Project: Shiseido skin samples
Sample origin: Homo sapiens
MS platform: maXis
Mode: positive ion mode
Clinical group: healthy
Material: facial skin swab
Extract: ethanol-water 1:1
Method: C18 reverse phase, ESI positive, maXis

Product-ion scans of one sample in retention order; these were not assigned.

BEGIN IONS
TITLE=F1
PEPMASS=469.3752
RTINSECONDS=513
121.097 26
162.903 26
261.132 14
270.243 100
271.246 32
284.815 24
287.199 25
298.923 21
300.038 37
302.817 22
368.327 21
393.220 7
451.101 14
451.399 19
452.757 25
466.858 20
END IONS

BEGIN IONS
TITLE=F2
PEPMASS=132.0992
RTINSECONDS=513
86.107 34
99.946 23
107.013 43
111.020 36
112.018 85
115.964 100
116.971 31
122.027 41
132.098 64
END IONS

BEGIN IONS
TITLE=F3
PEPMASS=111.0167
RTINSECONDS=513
90.506 20
99.512 100
100.509 16
108.519 29
END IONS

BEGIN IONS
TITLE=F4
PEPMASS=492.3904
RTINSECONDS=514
133.084 11
161.096 13
190.902 16
215.791 15
219.968 10
223.128 13
226.894 16
227.202 14
240.916 6
242.214 14
270.238 100
271.245 20
285.171 5
298.276 27
301.151 9
325.805 20
326.299 11
337.863 19
339.040 15
383.801 18
459.359 14
490.439 10
END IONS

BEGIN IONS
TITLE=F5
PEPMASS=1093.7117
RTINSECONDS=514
233.076 9
350.312 9
359.303 8
451.276 5
553.447 7
663.289 5
682.502 7
698.457 10
821.702 5
895.556 7
921.577 8
932.661 6
964.651 9
974.056 5
974.450 7
1011.307 5
1012.894 6
1024.639 6
1062.202 7
1088.929 7
1089.778 7
1093.719 100
END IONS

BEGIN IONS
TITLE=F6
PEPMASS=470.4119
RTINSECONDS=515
89.057 9
106.084 8
162.905 14
182.911 9
186.891 11
214.179 10
227.198 12
242.210 10
251.790 14
270.240 100
271.244 23
284.810 14
289.261 9
298.265 12
299.278 13
311.122 12
426.972 7
435.352 10
443.259 8
452.412 11
467.378 9
468.329 9
END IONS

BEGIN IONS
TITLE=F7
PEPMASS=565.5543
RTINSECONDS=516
107.963 7
134.091 5
208.918 6
226.215 6
270.238 5
281.290 14
282.278 44
283.279 15
299.294 7
300.307 5
300.995 6
309.326 8
310.309 100
311.319 8
327.334 4
328.120 6
333.178 8
476.065 6
487.405 6
506.863 8
506.998 6
528.783 5
END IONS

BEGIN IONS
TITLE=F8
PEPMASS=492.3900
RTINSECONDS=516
112.084 34
215.187 27
227.225 29
229.198 19
248.791 17
270.238 37
289.901 29
291.141 25
298.286 22
321.234 26
321.832 18
326.298 31
338.845 25
350.827 16
351.130 27
389.280 21
421.225 21
445.315 15
454.777 14
489.313 35
489.827 37
492.396 100
END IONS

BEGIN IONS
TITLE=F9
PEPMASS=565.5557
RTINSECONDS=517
281.061 5
281.294 20
282.281 28
283.277 16
299.303 24
307.259 5
309.325 16
310.309 100
311.322 13
323.948 4
327.344 31
327.382 5
415.299 7
441.285 6
458.850 6
481.090 5
494.225 7
511.144 6
546.630 5
550.470 5
563.103 5
563.371 11
END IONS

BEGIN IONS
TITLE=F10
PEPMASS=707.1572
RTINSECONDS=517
117.092 100
175.129 88
196.859 49
262.870 67
270.029 45
276.055 50
288.193 57
355.076 68
375.098 44
424.739 45
456.338 45
456.840 47
525.903 66
543.310 62
546.672 69
548.651 55
561.360 58
645.670 63
691.557 45
704.529 56
705.432 52
705.526 55
END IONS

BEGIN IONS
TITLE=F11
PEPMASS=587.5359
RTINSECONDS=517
80.948 83
124.935 65
185.890 82
208.912 82
227.198 47
399.113 32
403.744 100
421.091 74
448.982 55
520.444 17
521.779 82
545.072 50
563.383 47
585.454 45
END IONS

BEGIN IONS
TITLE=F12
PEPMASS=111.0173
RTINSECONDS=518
88.026 44
97.007 100
98.006 18
101.011 56
106.012 41
107.009 75
109.017 53
109.047 40
109.142 25
111.016 37
END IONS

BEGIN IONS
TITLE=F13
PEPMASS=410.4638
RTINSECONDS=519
130.049 13
149.046 14
161.042 9
164.977 8
193.004 8
229.264 7
262.826 8
271.159 5
282.137 8
290.978 9
307.299 7
362.822 13
363.785 9
380.388 9
408.342 9
410.468 100
END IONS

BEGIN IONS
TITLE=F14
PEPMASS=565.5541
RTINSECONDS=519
83.024 4
85.067 4
182.894 4
226.950 3
258.886 5
281.294 6
282.280 100
283.275 5
284.284 4
299.304 15
300.302 5
307.265 4
309.326 29
310.309 75
311.312 17
327.331 16
365.243 4
400.740 4
485.354 7
493.380 3
517.340 4
563.361 4
END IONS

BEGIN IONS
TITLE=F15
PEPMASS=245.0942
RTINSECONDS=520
124.105 25
245.097 100
END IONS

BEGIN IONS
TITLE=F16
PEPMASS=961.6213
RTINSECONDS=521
133.085 45
161.097 51
171.132 50
184.888 73
190.149 58
206.098 62
232.139 46
262.926 42
284.816 50
302.917 44
413.247 44
520.775 43
694.640 52
765.510 43
791.509 48
811.497 44
831.576 54
854.514 59
913.217 53
914.806 47
957.704 68
959.000 100
END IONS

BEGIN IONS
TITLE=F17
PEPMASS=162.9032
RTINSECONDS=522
162.106 100
163.081 12
163.099 23
END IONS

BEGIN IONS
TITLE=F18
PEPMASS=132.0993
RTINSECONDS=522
86.567 5
90.507 34
99.511 19
105.510 24
108.516 38
132.100 100
END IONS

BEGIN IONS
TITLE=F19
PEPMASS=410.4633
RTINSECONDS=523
227.201 90
362.786 48
408.270 100
END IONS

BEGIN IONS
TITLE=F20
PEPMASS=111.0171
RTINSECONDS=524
101.268 100
END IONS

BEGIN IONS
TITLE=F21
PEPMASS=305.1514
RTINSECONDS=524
118.968 7
164.904 7
166.059 5
175.947 5
188.086 5
194.867 4
215.896 4
216.883 2
235.913 3
238.904 6
245.091 4
257.898 5
259.132 8
261.147 5
263.884 6
282.899 12
305.154 100
END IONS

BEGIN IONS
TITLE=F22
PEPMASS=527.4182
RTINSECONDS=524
137.097 41
188.901 31
190.899 100
191.908 49
210.954 27
223.130 30
238.090 37
257.246 30
309.008 26
386.733 15
389.812 20
398.894 22
428.344 19
456.737 32
518.697 20
525.413 47
END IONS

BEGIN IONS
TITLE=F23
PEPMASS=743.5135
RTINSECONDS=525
101.057 57
229.205 71
233.167 54
262.253 50
305.156 50
309.288 63
311.309 57
345.271 58
353.236 75
355.066 100
416.309 57
468.984 54
483.793 83
543.349 89
545.339 67
554.360 61
645.722 80
698.806 81
707.448 49
725.553 47
740.876 69
741.458 75
END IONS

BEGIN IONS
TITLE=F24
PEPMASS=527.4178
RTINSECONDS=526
190.899 18
197.860 4
208.914 6
283.173 4
315.748 4
322.797 6
342.766 2
349.812 4
356.840 2
383.151 5
391.227 5
413.729 4
447.419 4
485.652 3
501.980 8
509.394 3
518.618 3
524.548 3
524.927 3
527.425 100
END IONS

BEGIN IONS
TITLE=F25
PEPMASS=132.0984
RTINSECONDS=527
111.017 54
112.017 27
116.973 7
132.100 100
END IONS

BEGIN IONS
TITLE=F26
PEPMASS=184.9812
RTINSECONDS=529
115.964 25
132.967 13
140.069 4
161.970 100
179.982 13
END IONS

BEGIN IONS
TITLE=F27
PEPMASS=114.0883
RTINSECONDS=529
99.006 24
114.089 100
END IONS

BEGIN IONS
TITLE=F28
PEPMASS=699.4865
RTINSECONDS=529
117.089 62
189.097 85
191.120 100
191.904 87
206.874 61
223.063 62
223.133 70
227.199 64
233.174 52
265.163 68
279.147 64
291.211 51
306.795 70
418.954 91
445.118 74
588.568 59
593.367 76
615.411 56
616.408 62
634.576 56
636.936 52
697.484 64
END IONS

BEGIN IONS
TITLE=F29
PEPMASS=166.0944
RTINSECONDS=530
123.094 37
124.085 100
166.097 94
END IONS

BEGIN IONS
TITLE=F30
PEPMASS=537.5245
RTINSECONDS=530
230.985 7
253.046 7
255.248 6
265.018 5
281.293 30
282.280 100
283.279 31
299.303 28
300.306 8
310.329 7
353.822 9
421.225 6
452.787 6
477.303 11
478.322 8
488.698 5
500.279 7
519.523 6
535.355 10
535.390 7
535.481 6
537.532 86
END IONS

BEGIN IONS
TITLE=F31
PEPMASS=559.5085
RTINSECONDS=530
82.940 2
158.127 6
175.126 6
200.911 7
207.097 6
229.214 5
289.271 3
299.218 4
336.813 4
341.922 4
344.754 2
345.765 4
362.791 4
500.421 6
512.730 2
523.928 2
545.995 5
556.494 5
557.429 5
559.513 100
END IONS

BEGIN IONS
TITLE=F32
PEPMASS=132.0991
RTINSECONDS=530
86.096 100
99.947 27
116.972 27
END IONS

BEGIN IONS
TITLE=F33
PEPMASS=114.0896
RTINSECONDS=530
101.507 11
114.090 100
END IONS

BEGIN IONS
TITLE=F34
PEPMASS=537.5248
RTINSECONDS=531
177.117 2
190.905 2
218.914 4
253.041 3
257.209 3
266.769 2
281.291 13
282.278 100
282.740 1
283.281 22
285.029 3
299.307 21
300.309 4
309.244 1
310.306 2
355.432 2
370.664 2
371.175 2
447.344 2
457.332 3
499.276 5
END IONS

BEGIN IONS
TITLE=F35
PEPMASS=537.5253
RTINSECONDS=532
184.884 3
196.126 5
199.131 2
213.186 3
239.996 1
253.259 2
254.267 3
254.988 2
281.294 20
282.198 2
282.278 100
283.286 10
284.284 3
299.305 23
300.308 8
310.315 3
406.025 2
454.997 2
473.301 2
480.978 2
494.728 2
535.427 2
END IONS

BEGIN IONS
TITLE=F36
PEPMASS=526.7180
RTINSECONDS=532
135.006 22
154.919 24
171.141 20
180.064 35
190.901 100
192.901 13
297.848 29
342.767 12
343.785 30
354.134 12
360.190 15
393.901 13
414.756 8
430.696 22
459.022 20
470.567 5
524.950 6
END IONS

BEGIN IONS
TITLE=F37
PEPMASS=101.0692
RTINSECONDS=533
101.073 100
END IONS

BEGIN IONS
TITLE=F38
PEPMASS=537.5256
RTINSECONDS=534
253.267 2
254.242 1
255.250 1
281.293 13
282.199 1
282.278 69
283.280 18
299.305 16
300.301 1
310.304 1
313.209 1
327.330 1
400.812 1
477.289 1
490.892 1
537.534 100
END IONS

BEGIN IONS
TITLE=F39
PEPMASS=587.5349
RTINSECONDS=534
145.096 6
172.124 7
192.899 6
223.883 2
240.097 9
243.125 12
243.165 7
307.264 5
326.958 8
385.096 8
491.416 3
495.693 7
526.279 11
564.312 9
566.434 2
568.105 2
568.201 2
578.345 3
580.754 4
584.363 6
585.468 100
585.604 6
END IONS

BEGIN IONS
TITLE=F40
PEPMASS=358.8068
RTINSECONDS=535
184.889 29
190.903 100
206.914 24
221.923 33
234.988 25
235.035 28
251.062 6
304.185 15
311.123 28
END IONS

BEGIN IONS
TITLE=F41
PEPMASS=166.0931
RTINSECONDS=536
84.041 19
124.085 58
126.071 94
127.050 10
139.011 100
END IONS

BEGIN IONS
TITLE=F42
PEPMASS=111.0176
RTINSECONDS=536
98.010 100
END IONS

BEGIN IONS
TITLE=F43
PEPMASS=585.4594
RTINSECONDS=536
82.943 75
147.101 60
174.947 42
202.014 61
219.105 84
248.870 100
249.148 42
269.266 69
285.236 52
309.291 75
348.786 53
379.701 78
417.758 54
419.166 53
419.927 64
420.317 62
509.437 88
539.644 60
577.205 50
582.466 47
583.442 70
583.470 58
END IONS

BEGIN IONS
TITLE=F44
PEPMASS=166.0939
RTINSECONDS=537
107.059 14
124.086 25
166.096 100
END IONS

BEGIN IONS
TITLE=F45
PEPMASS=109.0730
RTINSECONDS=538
109.074 100
109.093 30
END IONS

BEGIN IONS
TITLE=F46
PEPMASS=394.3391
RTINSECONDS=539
107.967 7
136.071 7
206.876 8
208.029 8
226.077 11
226.950 13
322.246 10
335.108 2
375.816 6
392.774 5
394.345 100
END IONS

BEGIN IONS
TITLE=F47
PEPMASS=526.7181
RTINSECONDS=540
115.071 5
116.973 31
173.117 19
190.904 100
191.900 36
208.912 78
209.913 47
225.058 21
242.843 37
282.283 24
282.894 22
288.881 29
444.973 8
452.155 12
457.779 11
480.966 17
505.333 16
524.468 22
END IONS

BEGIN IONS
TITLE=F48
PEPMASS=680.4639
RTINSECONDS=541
90.978 15
199.162 16
240.144 12
285.823 13
291.832 17
344.766 15
345.777 14
383.142 22
390.775 13
439.200 29
440.201 17
459.787 12
495.258 27
495.286 25
551.322 40
552.311 11
607.396 29
608.394 29
639.936 15
663.448 100
664.456 21
665.456 25
END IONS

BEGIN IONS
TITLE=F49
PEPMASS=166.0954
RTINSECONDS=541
119.045 12
120.966 9
124.085 26
125.083 13
148.119 9
149.932 14
166.098 100
END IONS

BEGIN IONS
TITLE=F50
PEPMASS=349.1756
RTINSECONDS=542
160.976 72
299.160 100
323.934 56
333.081 76
347.324 68
END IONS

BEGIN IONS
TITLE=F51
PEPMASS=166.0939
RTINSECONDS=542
106.902 48
107.086 43
124.084 20
125.079 100
END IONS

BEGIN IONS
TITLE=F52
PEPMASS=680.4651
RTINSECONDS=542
193.064 12
230.119 14
291.828 12
328.076 12
349.196 14
420.224 15
439.205 22
442.804 10
495.261 53
509.879 10
546.706 9
551.326 19
552.325 23
559.530 15
607.384 25
655.760 11
657.528 10
663.457 100
664.435 15
664.473 31
677.413 9
678.539 14
END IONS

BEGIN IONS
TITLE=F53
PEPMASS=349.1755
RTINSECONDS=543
162.907 95
255.888 67
256.174 39
302.810 100
END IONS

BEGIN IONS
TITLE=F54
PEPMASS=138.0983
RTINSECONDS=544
120.039 14
138.101 100
END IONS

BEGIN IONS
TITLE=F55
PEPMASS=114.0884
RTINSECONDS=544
114.063 20
114.087 100
END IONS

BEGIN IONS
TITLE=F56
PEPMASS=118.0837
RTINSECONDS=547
107.365 10
118.086 100
END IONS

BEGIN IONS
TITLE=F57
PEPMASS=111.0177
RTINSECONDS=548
100.010 100
END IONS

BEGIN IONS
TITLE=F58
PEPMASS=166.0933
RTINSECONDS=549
124.086 100
125.077 10
148.082 19
166.097 77
END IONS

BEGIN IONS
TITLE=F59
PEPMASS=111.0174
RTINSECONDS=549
106.017 100
END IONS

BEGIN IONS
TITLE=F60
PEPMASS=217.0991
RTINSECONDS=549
80.950 100
90.977 53
138.064 45
176.115 56
176.948 50
194.962 85
END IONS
